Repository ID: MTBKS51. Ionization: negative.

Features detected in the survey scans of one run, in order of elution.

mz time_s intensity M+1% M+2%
458.721 1148 3.0e0 - -
348.843 1149 2.0e0 - -
206.970 1149 1.7e1 - -
482.708 1149 2.0e0 - -
159.894 1150 1.1e1 - -
229.022 1151 5.1e0 - -
188.890 1151 3.0e0 - -
594.672 1151 2.0e0 - -
173.868 1152 1.5e1 - -
160.883 1152 9.1e0 - -
178.973 1152 7.1e0 - -
615.713 1152 3.0e0 - -
150.920 1152 5.1e0 - -
170.876 1152 2.0e0 - -
174.879 1153 1.2e1 - -
136.910 1153 4.1e0 - -
496.700 1153 3.0e0 - -
116.930 1153 1.8e1 - -
172.864 1154 7.4e0 - -
101.940 1154 5.1e0 - -
146.941 1154 1.5e1 - -
217.864 1154 1.1e1 - -
469.788 1154 7.1e0 - -
118.993 1155 8.9e0 - -
159.891 1156 1.0e1 - -
173.871 1156 1.7e1 - -
190.929 1157 2.2e1 - -
162.980 1157 1.1e1 - -
132.866 1157 8.1e0 - -
229.023 1157 7.1e0 - -
423.775 1157 4.1e0 - -
117.930 1157 5.1e0 - -
100.935 1158 4.1e0 - -
148.900 1158 3.0e0 - -
183.011 1159 1.6e1 - -
116.923 1159 1.0e1 - -
134.992 1159 9.1e0 - -
105.936 1159 4.1e0 - -
103.920 1160 1.3e1 - -
152.888 1161 5.1e0 - -
